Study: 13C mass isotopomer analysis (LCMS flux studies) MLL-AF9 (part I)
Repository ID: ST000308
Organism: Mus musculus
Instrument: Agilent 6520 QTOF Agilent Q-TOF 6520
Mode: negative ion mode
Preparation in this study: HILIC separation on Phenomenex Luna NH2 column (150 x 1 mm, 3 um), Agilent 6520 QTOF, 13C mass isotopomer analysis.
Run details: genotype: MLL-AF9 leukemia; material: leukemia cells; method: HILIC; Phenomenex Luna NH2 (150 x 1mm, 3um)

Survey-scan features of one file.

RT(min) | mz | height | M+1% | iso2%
1.90 | 415.304 | 1.2e4 | 29 | -
1.90 | 451.170 | 1.2e4 | - | -
1.90 | 695.312 | 9.4e3 | 44 | -
1.92 | 283.263 | 2.0e5 | 19 | 3
1.92 | 255.232 | 3.1e4 | 19 | -
1.92 | 411.265 | 5.9e3 | - | -
1.93 | 750.544 | 4.0e4 | 49 | 21
1.93 | 726.544 | 2.0e4 | 48 | -
1.93 | 700.529 | 1.9e4 | - | -
1.93 | 728.558 | 1.2e4 | 45 | 30
1.93 | 701.545 | 9.8e3 | - | -
1.93 | 742.539 | 8.7e3 | 45 | 26
1.93 | 715.608 | 8.4e3 | 53 | -
1.95 | 59.014 | 5.7e5 | 2 | -
1.97 | 417.320 | 4.3e6 | 25 | 4
1.98 | 564.344 | 9.4e3 | 43 | -
1.98 | 426.357 | 6.0e3 | - | -
1.98 | 533.398 | 5.7e3 | 43 | 18
2.00 | 445.353 | 3.9e4 | 29 | 6
2.00 | 551.344 | 1.1e4 | 47 | 31
2.00 | 694.665 | 6.1e3 | - | -
2.02 | 611.362 | 2.1e4 | 49 | 26
2.02 | 822.589 | 1.3e4 | 51 | 41
2.02 | 708.647 | 1.2e4 | 47 | 43
2.02 | 702.593 | 9.6e3 | - | -
2.02 | 703.566 | 8.9e3 | - | -
2.02 | 654.547 | 8.1e3 | - | -
2.02 | 599.526 | 6.7e3 | 56 | -
2.02 | 806.593 | 6.2e3 | 62 | 53
2.02 | 239.059 | 5.1e3 | - | -
2.02 | 704.585 | 5.0e3 | - | -
2.03 | 403.306 | 3.9e4 | 31 | 12
2.03 | 491.346 | 1.5e4 | 40 | 21
2.03 | 818.627 | 1.4e4 | 52 | 62
2.03 | 605.479 | 6.8e3 | 44 | 32
2.03 | 651.498 | 5.9e3 | - | -
2.03 | 604.489 | 5.2e3 | - | -
2.05 | 680.566 | 2.5e4 | - | -
2.05 | 846.655 | 1.8e4 | 78 | 59
2.05 | 706.632 | 1.4e4 | 47 | -
2.05 | 603.478 | 1.3e4 | - | -
2.05 | 601.467 | 7.4e3 | - | -
2.05 | 223.027 | 5.0e3 | 26 | 18
2.07 | 365.245 | 1.6e5 | 21 | 34
2.07 | 632.518 | 1.4e4 | - | -
2.07 | 633.514 | 1.1e4 | - | -
2.07 | 842.631 | 1.0e4 | 55 | 77
2.07 | 602.523 | 6.3e3 | - | -
2.07 | 379.263 | 6.3e3 | - | -
2.08 | 629.490 | 4.5e4 | - | -
2.08 | 631.504 | 3.5e4 | - | -
2.08 | 379.260 | 6.6e3 | - | -
2.08 | 398.283 | 5.0e3 | - | -
2.10 | 587.321 | 1.7e4 | 43 | 55
2.10 | 641.573 | 8.3e3 | - | -
2.10 | 165.040 | 5.5e3 | - | -
2.10 | 694.655 | 5.4e3 | - | -
2.12 | 393.277 | 4.5e6 | 22 | 35
2.12 | 627.478 | 2.7e4 | 45 | -
2.12 | 473.384 | 1.4e4 | 33 | -
2.12 | 402.314 | 8.6e3 | - | -
2.12 | 1015.227 | 5.4e3 | 78 | 95
2.12 | 665.543 | 5.2e3 | - | -
2.12 | 735.578 | 5.1e3 | - | -
2.13 | 657.536 | 3.9e4 | - | -
2.13 | 663.537 | 1.3e4 | - | -
2.13 | 527.318 | 9.6e3 | - | -
2.15 | 664.557 | 5.6e3 | - | -
2.17 | 691.568 | 7.5e3 | - | -
2.18 | 686.611 | 6.3e4 | 43 | -
2.18 | 733.576 | 1.1e4 | 45 | -
2.18 | 715.435 | 1.1e4 | 45 | 44
2.20 | 684.601 | 1.6e5 | 42 | -
2.20 | 421.308 | 8.2e4 | 26 | 36
2.20 | 632.540 | 1.0e4 | - | -
2.20 | 737.339 | 6.2e3 | - | -
2.20 | 712.633 | 5.8e3 | - | -
2.22 | 449.340 | 7.8e4 | 27 | 36
2.22 | 655.508 | 4.3e4 | - | -
2.22 | 435.322 | 5.1e3 | 28 | -
2.23 | 682.592 | 1.6e5 | 51 | -
2.23 | 690.615 | 6.5e3 | - | -
2.23 | 692.626 | 5.7e3 | - | -
2.25 | 688.618 | 1.9e4 | - | -
2.27 | 659.545 | 1.4e5 | 43 | 38
2.27 | 670.622 | 3.7e4 | 46 | 38
2.27 | 642.588 | 1.3e4 | 49 | 38
2.28 | 441.132 | 2.6e5 | 31 | 43
2.28 | 677.550 | 7.5e4 | 51 | 54
2.28 | 658.582 | 6.4e4 | - | -
2.28 | 656.572 | 6.3e4 | - | -
2.28 | 996.010 | 6.2e4 | 24 | -
2.28 | 955.971 | 4.2e4 | 18 | 34
2.28 | 805.985 | 3.6e4 | - | -
2.28 | 668.605 | 2.7e4 | 45 | -
2.28 | 321.075 | 2.2e4 | 25 | 46
2.28 | 635.208 | 2.1e4 | 51 | 55
2.28 | 666.595 | 1.8e4 | 45 | -
2.28 | 119.035 | 1.7e4 | - | -
2.28 | 515.151 | 1.1e4 | 39 | 53
